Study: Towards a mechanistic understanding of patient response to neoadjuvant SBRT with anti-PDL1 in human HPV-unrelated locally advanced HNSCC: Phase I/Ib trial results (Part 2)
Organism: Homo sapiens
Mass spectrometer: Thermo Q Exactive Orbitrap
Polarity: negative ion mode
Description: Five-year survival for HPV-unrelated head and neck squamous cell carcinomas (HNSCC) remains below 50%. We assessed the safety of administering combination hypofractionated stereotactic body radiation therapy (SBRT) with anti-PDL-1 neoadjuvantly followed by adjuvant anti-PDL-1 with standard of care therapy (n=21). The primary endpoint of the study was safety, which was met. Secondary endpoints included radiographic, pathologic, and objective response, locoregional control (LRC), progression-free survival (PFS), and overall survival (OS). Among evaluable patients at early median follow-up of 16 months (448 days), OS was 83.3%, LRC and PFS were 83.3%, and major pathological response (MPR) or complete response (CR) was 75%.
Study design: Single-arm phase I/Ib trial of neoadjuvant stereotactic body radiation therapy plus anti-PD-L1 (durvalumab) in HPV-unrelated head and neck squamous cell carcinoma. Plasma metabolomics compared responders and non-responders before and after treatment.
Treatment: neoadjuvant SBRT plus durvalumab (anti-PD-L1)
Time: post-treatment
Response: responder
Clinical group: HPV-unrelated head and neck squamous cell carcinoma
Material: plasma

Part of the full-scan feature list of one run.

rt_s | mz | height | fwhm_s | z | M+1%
227 | 135.970 | 6.1e4 | 2 | - | -
227 | 84.008 | 5.8e4 | 2 | - | -
227 | 236.971 | 5.2e4 | 1 | - | -
227 | 554.346 | 4.9e4 | 3 | - | -
227 | 538.315 | 4.3e4 | 2 | - | -
227 | 146.023 | 4.3e4 | 22 | - | -
227 | 122.071 | 4.0e4 | 3 | - | -
227 | 775.597 | 3.9e4 | 2 | - | -
227 | 733.550 | 3.8e4 | 2 | - | -
227 | 104.952 | 3.6e4 | 1 | - | -
227 | 275.054 | 3.6e4 | 4 | - | -
227 | 232.924 | 3.4e4 | 3 | - | -
227 | 179.056 | 3.3e4 | 4 | - | -
227 | 92.926 | 3.3e4 | 2 | - | -
227 | 134.864 | 3.2e4 | 2 | - | -
227 | 843.658 | 2.9e4 | 2 | - | -
227 | 145.031 | 2.7e4 | 6 | - | -
227 | 94.924 | 2.4e4 | 1 | - | -
227 | 138.018 | 2.4e4 | 9 | - | -
227 | 221.082 | 2.4e4 | 2 | - | -
227 | 787.597 | 2.3e4 | 2 | - | -
227 | 145.061 | 2.3e4 | 3 | - | -
227 | 253.217 | 2.1e4 | 9 | - | -
227 | 219.088 | 1.9e4 | 3 | - | -
227 | 243.124 | 1.8e4 | 2 | - | -
227 | 123.901 | 1.9e5 | 3 | - | -
227 | 159.938 | 1.8e5 | 2 | - | -
227 | 161.082 | 1.8e5 | 3 | - | -
227 | 134.071 | 1.8e5 | 3 | - | -
227 | 163.061 | 1.7e5 | 3 | - | -
227 | 150.066 | 1.7e5 | 3 | - | -
227 | 144.922 | 1.7e5 | 2 | - | -
227 | 148.062 | 1.6e5 | 2 | - | -
227 | 148.050 | 1.6e5 | 3 | - | -
227 | 186.078 | 1.5e5 | 3 | - | -
227 | 135.066 | 1.5e5 | 3 | - | -
227 | 138.066 | 1.4e5 | 3 | - | -
227 | 162.077 | 1.3e5 | 2 | - | -
227 | 201.025 | 1.3e5 | 2 | - | -
227 | 188.971 | 1.2e5 | 2 | - | -
227 | 96.055 | 1.2e5 | 3 | - | -
227 | 172.062 | 1.2e5 | 3 | - | -
227 | 213.089 | 1.2e5 | 3 | - | -
227 | 200.093 | 1.2e5 | 3 | - | -
227 | 149.082 | 1.2e5 | 1 | - | -
227 | 175.062 | 1.1e5 | 3 | - | -
227 | 215.104 | 1.1e5 | 2 | - | -
227 | 100.003 | 1.1e5 | 2 | - | -
227 | 208.934 | 1.0e5 | 2 | - | -
227 | 174.078 | 9.9e4 | 3 | - | -
227 | 177.077 | 9.8e4 | 3 | - | -
227 | 112.987 | 9.8e4 | 2 | - | -
227 | 160.910 | 9.6e4 | 2 | - | -
227 | 211.921 | 9.4e4 | 5 | - | -
227 | 165.018 | 9.1e4 | 3 | - | -
227 | 188.093 | 8.5e4 | 3 | - | -
227 | 210.930 | 8.0e4 | 1 | - | -
227 | 133.039 | 7.8e4 | 3 | - | -
227 | 201.089 | 7.6e4 | 3 | - | -
227 | 189.077 | 7.6e4 | 3 | - | -
227 | 131.070 | 7.3e4 | 3 | - | -
227 | 201.112 | 7.3e4 | 2 | - | -
227 | 99.924 | 7.1e4 | 12 | - | -
227 | 192.911 | 7.1e4 | 1 | - | -
227 | 125.899 | 6.9e4 | 2 | - | -
227 | 165.077 | 6.8e4 | 3 | - | -
227 | 227.105 | 6.7e4 | 3 | - | -
227 | 253.809 | 6.6e4 | 5 | - | -
227 | 288.778 | 6.5e4 | 2 | - | -
227 | 160.062 | 6.5e4 | 3 | - | -
227 | 187.009 | 6.4e4 | 2 | - | -
227 | 240.100 | 6.4e4 | 2 | - | -
227 | 295.807 | 6.3e4 | 4 | - | -
227 | 202.073 | 6.2e4 | 3 | - | -
227 | 252.100 | 6.1e4 | 3 | - | -
227 | 94.040 | 5.7e4 | 3 | - | -
227 | 149.046 | 5.4e4 | 3 | - | -
227 | 214.109 | 5.1e4 | 2 | - | -
227 | 216.088 | 5.1e4 | 3 | - | -
227 | 203.092 | 5.0e4 | 3 | - | -
227 | 192.088 | 4.9e4 | 2 | - | -
227 | 190.073 | 4.7e4 | 3 | - | -
227 | 123.066 | 4.7e4 | 2 | - | -
227 | 178.061 | 4.6e4 | 3 | - | -
227 | 184.062 | 4.6e4 | 3 | - | -
227 | 266.116 | 4.5e4 | 2 | - | -
227 | 80.024 | 4.4e4 | 3 | - | -
227 | 191.093 | 4.4e4 | 4 | - | -
227 | 204.088 | 4.4e4 | 2 | - | -
227 | 202.109 | 4.4e4 | 2 | - | -
227 | 241.120 | 4.3e4 | 3 | - | -
227 | 175.098 | 4.2e4 | 3 | - | -
227 | 164.082 | 3.9e4 | 4 | - | -
227 | 201.077 | 3.8e4 | 3 | - | -
227 | 140.045 | 3.5e4 | 3 | - | -
227 | 176.093 | 3.5e4 | 3 | - | -
227 | 166.061 | 3.3e4 | 4 | - | -
227 | 215.092 | 3.2e4 | 3 | - | -
227 | 171.019 | 3.0e4 | 22 | - | -
227 | 101.932 | 2.7e4 | 1 | - | -
227 | 180.077 | 2.6e4 | 2 | - | -
227 | 231.087 | 2.1e4 | 6 | - | -
227 | 169.086 | 2.0e4 | 7 | - | -
227 | 151.039 | 2.0e4 | 8 | - | -
227 | 192.077 | 1.9e4 | 9 | - | -
227 | 171.102 | 1.1e5 | 7 | - | -
227 | 647.428 | 1.1e5 | 2 | 1 | 50
227 | 243.160 | 1.1e5 | 2 | - | -
227 | 197.901 | 1.1e5 | 1 | - | -
227 | 241.144 | 1.1e5 | 2 | - | -
227 | 633.412 | 9.3e4 | 2 | 1 | 42
227 | 174.953 | 8.7e4 | 3 | - | -
227 | 157.086 | 7.6e4 | 9 | - | -
227 | 215.128 | 5.5e4 | 3 | - | -
227 | 240.160 | 5.4e4 | 2 | - | -
227 | 229.144 | 5.3e4 | 2 | - | -
227 | 145.086 | 4.7e4 | 5 | - | -
227 | 144.976 | 4.4e4 | 2 | - | -
227 | 199.073 | 4.1e4 | 2 | - | -
227 | 227.201 | 4.1e4 | 12 | - | -
227 | 619.396 | 3.8e4 | 2 | - | -
227 | 230.104 | 3.0e4 | 2 | - | -
227 | 88.039 | 2.8e4 | 5 | - | -
227 | 279.233 | 2.5e4 | 6 | - | -
227 | 234.920 | 2.5e4 | 5 | - | -
227 | 199.097 | 2.4e4 | 4 | - | -
227 | 259.155 | 2.3e4 | 5 | - | -
227 | 245.139 | 2.2e4 | 7 | - | -
227 | 229.108 | 2.0e4 | 7 | - | -
228 | 242.176 | 1.9e5 | 2 | - | -
228 | 73.028 | 1.2e5 | 16 | - | -
228 | 215.009 | 1.1e5 | 5 | - | -
228 | 173.117 | 9.8e4 | 5 | - | -
228 | 281.248 | 6.0e4 | 8 | - | -
228 | 180.940 | 5.7e4 | 2 | - | -
228 | 130.086 | 4.1e4 | 5 | - | -
228 | 142.980 | 3.8e4 | 2 | - | -
228 | 269.176 | 3.1e4 | 2 | - | -
228 | 273.170 | 2.4e4 | 4 | - | -
228 | 348.997 | 2.4e4 | 8 | - | -
228 | 227.128 | 2.3e4 | 3 | - | -
228 | 241.217 | 2.2e4 | 10 | - | -
228 | 124.965 | 1.7e4 | 2 | - | -
228 | 257.139 | 1.5e4 | 6 | - | -
228 | 159.066 | 2.2e5 | 3 | - | -
228 | 157.051 | 2.1e5 | 3 | - | -
228 | 171.067 | 2.1e5 | 3 | - | -
228 | 146.071 | 1.9e5 | 3 | - | -
228 | 108.055 | 1.8e5 | 3 | - | -
228 | 176.948 | 1.7e5 | 4 | - | -
228 | 144.055 | 1.5e5 | 3 | - | -
228 | 198.078 | 1.1e5 | 3 | - | -
228 | 283.191 | 1.1e5 | 2 | - | -
228 | 131.035 | 1.0e5 | 3 | - | -
228 | 81.044 | 1.0e5 | 3 | - | -
228 | 225.089 | 9.7e4 | 3 | - | -
228 | 282.207 | 8.5e4 | 2 | - | -
228 | 162.066 | 8.4e4 | 3 | - | -
228 | 185.082 | 7.5e4 | 3 | - | -
228 | 212.094 | 6.4e4 | 3 | - | -
228 | 183.067 | 6.3e4 | 3 | - | -
228 | 156.056 | 6.1e4 | 3 | - | -
228 | 158.071 | 5.9e4 | 3 | - | -
228 | 237.089 | 5.7e4 | 3 | - | -
228 | 540.331 | 5.7e4 | 4 | 1 | 28
228 | 158.046 | 4.5e4 | 3 | - | -
228 | 185.117 | 4.0e4 | 5 | - | -
228 | 285.207 | 3.5e4 | 4 | - | -
228 | 143.035 | 3.3e4 | 3 | - | -
228 | 293.176 | 3.3e4 | 2 | - | -
228 | 526.315 | 2.8e4 | 5 | - | -
228 | 199.133 | 2.6e4 | 5 | - | -
228 | 271.192 | 2.2e4 | 4 | - | -
228 | 110.071 | 2.2e4 | 2 | - | -
228 | 359.171 | 2.0e4 | 5 | - | -
228 | 187.133 | 9.5e4 | 4 | - | -
228 | 158.892 | 8.0e4 | 2 | - | -
228 | 156.996 | 5.7e4 | 4 | - | -
228 | 231.123 | 4.6e4 | 9 | - | -
228 | 306.960 | 4.2e4 | 8 | - | -
228 | 174.991 | 3.1e4 | 3 | - | -
228 | 213.149 | 2.7e4 | 2 | - | -
228 | 98.954 | 2.6e4 | 4 | - | -
228 | 189.112 | 2.4e4 | 6 | - | -
228 | 329.288 | 2.2e4 | 2 | - | -
228 | 160.976 | 2.1e4 | 2 | - | -
228 | 301.202 | 2.0e4 | 4 | - | -
229 | 164.888 | 3.0e4 | 5 | - | -
229 | 217.144 | 2.9e4 | 6 | - | -
229 | 202.902 | 2.8e4 | 7 | - | -
229 | 229.180 | 2.7e4 | 4 | - | -
229 | 285.989 | 2.6e4 | 6 | - | -
229 | 172.997 | 2.3e4 | 4 | - | -
229 | 161.889 | 2.0e4 | 5 | - | -
229 | 131.016 | 1.8e4 | 2 | - | -
229 | 136.990 | 1.7e4 | 4 | - | -
229 | 236.916 | 9.5e4 | 4 | - | -
229 | 243.196 | 2.5e4 | 5 | - | -
229 | 237.915 | 1.9e4 | 4 | - | -
229 | 118.941 | 1.9e4 | 6 | - | -
229 | 227.165 | 1.8e4 | 2 | - | -
229 | 177.948 | 1.6e4 | 3 | - | -
229 | 401.291 | 1.2e4 | 3 | - | -
230 | 76.968 | 1.6e5 | 18 | - | -
230 | 347.003 | 6.4e4 | 18 | - | -
230 | 201.149 | 4.7e4 | 4 | - | -
230 | 204.903 | 4.4e4 | 19 | - | -
230 | 376.226 | 4.4e4 | 5 | - | -
230 | 964.480 | 4.2e4 | 2 | - | -
230 | 196.885 | 4.2e4 | 5 | - | -
230 | 156.000 | 2.8e4 | 12 | - | -
230 | 346.055 | 2.2e4 | 12 | - | -
230 | 206.905 | 1.8e4 | 9 | - | -
230 | 259.191 | 1.8e4 | 6 | - | -
230 | 271.228 | 4.8e4 | 6 | - | -
230 | 307.958 | 4.2e4 | 7 | - | -
230 | 352.856 | 2.7e4 | 4 | - | -
230 | 203.904 | 1.8e4 | 11 | - | -
230 | 200.903 | 1.5e4 | 19 | - | -
230 | 203.947 | 1.4e4 | 8 | - | -
230 | 168.998 | 1.2e4 | 3 | - | -
230 | 584.357 | 1.5e5 | 4 | 1 | 28
230 | 238.911 | 1.1e5 | 4 | - | -
230 | 171.138 | 8.5e4 | 6 | - | -
230 | 231.160 | 5.7e4 | 6 | - | -
230 | 593.479 | 3.8e4 | 5 | 1 | 42
230 | 245.175 | 3.1e4 | 5 | - | -
230 | 558.333 | 2.5e4 | 6 | - | -
230 | 356.847 | 2.3e4 | 2 | - | -
230 | 269.212 | 2.3e4 | 6 | - | -
230 | 437.267 | 1.6e4 | 4 | - | -
230 | 380.257 | 1.6e4 | 6 | - | -
230 | 257.212 | 1.6e4 | 2 | - | -
230 | 239.911 | 1.5e4 | 3 | - | -
230 | 135.970 | 1.3e4 | 4 | - | -
230 | 167.019 | 1.3e4 | 12 | - | -
230 | 179.944 | 1.2e4 | 2 | - | -
230 | 243.123 | 1.2e4 | 4 | - | -
231 | 158.892 | 2.1e5 | 9 | - | -
231 | 580.326 | 1.4e5 | 5 | 1 | 35
231 | 116.933 | 1.4e5 | 6 | - | -
231 | 178.944 | 1.2e5 | 6 | - | -
231 | 221.121 | 1.0e5 | 17 | - | -
231 | 199.896 | 1.0e5 | 3 | - | -
231 | 299.098 | 9.6e4 | 12 | - | -
231 | 95.979 | 7.4e4 | 28 | - | -
231 | 278.870 | 6.3e4 | 4 | - | -
231 | 277.874 | 5.8e4 | 4 | - | -
231 | 240.907 | 3.3e4 | 6 | - | -
231 | 240.076 | 3.1e4 | 11 | - | -
231 | 287.222 | 2.4e4 | 5 | - | -
231 | 818.553 | 2.2e4 | 4 | - | -
231 | 93.000 | 1.9e4 | 14 | - | -
231 | 273.207 | 1.8e4 | 4 | - | -
231 | 144.044 | 1.8e4 | 6 | - | -
231 | 232.028 | 1.7e4 | 4 | - | -
231 | 96.983 | 1.3e4 | 2 | - | -
231 | 100.966 | 1.3e4 | 2 | - | -
231 | 348.000 | 8.9e4 | 22 | - | -
231 | 147.029 | 4.6e4 | 12 | - | -
231 | 604.362 | 4.0e4 | 5 | 1 | 36
231 | 201.892 | 3.0e4 | 3 | - | -
231 | 433.236 | 2.3e4 | 7 | - | -
231 | 270.812 | 2.2e4 | 7 | - | -
231 | 99.970 | 2.0e4 | 5 | - | -
231 | 213.185 | 1.4e4 | 17 | - | -
231 | 174.933 | 1.4e4 | 2 | - | -
231 | 168.029 | 1.3e4 | 2 | - | -
231 | 203.056 | 1.2e4 | 3 | - | -
231 | 297.243 | 9.9e3 | 5 | - | -
232 | 200.892 | 1.7e5 | 3 | - | -
232 | 240.870 | 1.0e5 | 24 | - | -
232 | 237.871 | 7.5e4 | 23 | - | -
232 | 234.872 | 6.2e4 | 18 | - | -
232 | 133.013 | 3.6e4 | 12 | - | -
232 | 150.888 | 3.0e4 | 5 | - | -
232 | 590.346 | 2.7e4 | 5 | - | -
232 | 299.044 | 2.7e4 | 11 | - | -
232 | 201.904 | 2.5e4 | 20 | - | -
232 | 763.559 | 1.8e4 | 6 | - | -
232 | 84.020 | 1.3e4 | 4 | - | -
232 | 378.241 | 1.2e5 | 5 | 1 | 23
232 | 161.099 | 3.8e4 | 11 | - | -
232 | 606.341 | 2.6e4 | 5 | - | -
232 | 66.010 | 1.4e4 | 2 | - | -
232 | 125.899 | 1.3e4 | 9 | - | -
232 | 181.013 | 9.8e3 | 7 | - | -
232 | 111.007 | 2.0e5 | 13 | - | -
232 | 238.870 | 7.0e4 | 27 | - | -
232 | 129.018 | 6.1e4 | 13 | - | -
232 | 136.897 | 3.6e4 | 3 | - | -
232 | 595.494 | 2.8e4 | 4 | - | -
232 | 241.074 | 2.7e4 | 13 | - | -
232 | 118.898 | 2.5e4 | 15 | - | -
232 | 221.066 | 2.0e4 | 11 | - | -
232 | 152.885 | 1.2e4 | 4 | - | -
232 | 217.071 | 1.2e4 | 6 | - | -
232 | 145.013 | 1.1e4 | 6 | - | -
233 | 173.008 | 9.0e4 | 13 | - | -
233 | 236.870 | 4.0e4 | 19 | - | -
233 | 493.389 | 9.3e3 | 2 | - | -
233 | 178.883 | 8.2e3 | 2 | - | -
234 | 239.871 | 4.0e4 | 26 | - | -
234 | 143.914 | 2.7e4 | 9 | - | -
234 | 171.910 | 2.0e4 | 6 | - | -
234 | 66.010 | 1.5e4 | 4 | - | -
234 | 262.818 | 1.3e4 | 10 | - | -
234 | 260.818 | 1.3e4 | 8 | - | -
234 | 156.004 | 1.1e4 | 4 | - | -
234 | 85.028 | 5.3e4 | 33 | - | -
234 | 242.872 | 4.6e4 | 17 | - | -
234 | 207.105 | 2.5e4 | 18 | - | -
234 | 273.942 | 1.8e4 | 6 | - | -
234 | 312.927 | 1.6e4 | 17 | - | -
234 | 176.935 | 1.6e4 | 15 | - | -
234 | 98.965 | 1.3e4 | 13 | - | -
234 | 292.944 | 1.1e4 | 15 | - | -
234 | 227.041 | 1.1e4 | 4 | - | -
234 | 334.797 | 8.8e3 | 2 | - | -
234 | 78.957 | 1.4e5 | 12 | - | -
234 | 346.993 | 4.1e4 | 19 | - | -
234 | 174.946 | 3.2e4 | 35 | - | -
234 | 202.928 | 2.4e4 | 12 | - | -
234 | 80.010 | 2.0e4 | 8 | - | -
234 | 256.846 | 1.7e4 | 12 | - | -
234 | 138.895 | 1.2e4 | 12 | - | -
234 | 216.013 | 1.2e4 | 2 | - | -
234 | 183.102 | 1.2e4 | 4 | - | -
234 | 112.011 | 1.2e4 | 9 | - | -
234 | 674.182 | 1.1e4 | 5 | - | -
234 | 175.079 | 9.7e3 | 2 | - | -
235 | 196.894 | 3.8e4 | 10 | - | -
235 | 372.970 | 8.5e3 | 4 | - | -
235 | 110.071 | 1.2e4 | 21 | - | -
235 | 123.007 | 9.2e3 | 4 | - | -
236 | 161.912 | 1.9e4 | 10 | - | -
236 | 293.997 | 1.4e4 | 7 | - | -
237 | 290.945 | 9.3e4 | 9 | 1 | 12
237 | 292.837 | 2.3e4 | 6 | - | -
237 | 234.819 | 2.2e4 | 7 | - | -
237 | 340.796 | 1.8e4 | 13 | - | -
237 | 185.954 | 1.6e4 | 8 | - | -
237 | 178.843 | 9.0e3 | 6 | - | -
237 | 294.831 | 2.1e5 | 7 | 1 | 29
237 | 184.954 | 1.2e5 | 9 | - | -
237 | 294.993 | 4.8e4 | 10 | - | -
237 | 199.169 | 2.9e4 | 14 | - | -
237 | 218.852 | 2.1e4 | 9 | - | -
237 | 632.172 | 1.6e4 | 9 | - | -
237 | 316.779 | 1.3e4 | 6 | - | -
237 | 372.808 | 1.1e4 | 5 | - | -
237 | 176.894 | 1.0e4 | 9 | - | -
237 | 149.060 | 1.0e4 | 13 | - | -
237 | 306.857 | 9.5e3 | 3 | - | -
237 | 182.959 | 8.0e3 | 2 | - | -
237 | 244.939 | 6.4e4 | 10 | - | -
237 | 200.949 | 3.6e4 | 11 | - | -
237 | 214.859 | 3.3e4 | 10 | - | -
237 | 156.959 | 2.5e4 | 10 | - | -
237 | 329.030 | 2.4e4 | 18 | - | -
237 | 140.964 | 1.9e4 | 10 | - | -
237 | 158.949 | 1.4e4 | 18 | - | -
237 | 232.978 | 1.1e4 | 25 | - | -
237 | 310.854 | 1.1e4 | 4 | - | -
238 | 217.853 | 6.4e4 | 12 | - | -
239 | 222.124 | 8.6e3 | 4 | - | -
239 | 338.795 | 1.5e4 | 11 | - | -
239 | 339.796 | 1.2e4 | 3 | - | -
240 | 216.012 | 1.0e4 | 6 | - | -
240 | 218.963 | 8.9e3 | 6 | - | -
241 | 138.889 | 5.6e4 | 14 | - | -
241 | 426.022 | 3.1e4 | 28 | - | -
241 | 117.002 | 2.0e4 | 24 | - | -
241 | 176.082 | 1.6e4 | 17 | - | -
241 | 170.046 | 1.3e4 | 4 | - | -
241 | 125.023 | 9.2e3 | 4 | - | -
241 | 158.054 | 9.0e3 | 4 | - | -
241 | 199.073 | 8.6e3 | 5 | - | -
241 | 119.060 | 7.1e4 | 26 | - | -
241 | 190.073 | 2.6e4 | 14 | - | -
241 | 147.019 | 1.2e4 | 9 | - | -
241 | 132.038 | 1.0e4 | 5 | - | -
241 | 211.073 | 9.2e3 | 3 | - | -
241 | 197.082 | 8.3e3 | 3 | - | -
241 | 89.013 | 8.5e4 | 26 | - | -
241 | 115.005 | 4.9e4 | 27 | - | -
241 | 136.897 | 3.8e4 | 8 | - | -
241 | 117.044 | 2.7e4 | 16 | - | -
241 | 66.010 | 1.8e4 | 9 | - | -
241 | 115.989 | 1.7e4 | 26 | - | -
241 | 210.925 | 1.6e4 | 24 | - | -
241 | 152.082 | 1.6e4 | 21 | - | -
241 | 210.078 | 1.5e4 | 11 | - | -
241 | 96.983 | 1.4e4 | 23 | - | -
241 | 207.945 | 1.4e4 | 34 | - | -
241 | 122.071 | 1.3e4 | 18 | - | -
241 | 123.066 | 1.2e4 | 15 | - | -
241 | 334.797 | 1.0e4 | 5 | - | -
241 | 151.069 | 1.0e4 | 13 | - | -
241 | 180.841 | 1.0e4 | 3 | - | -
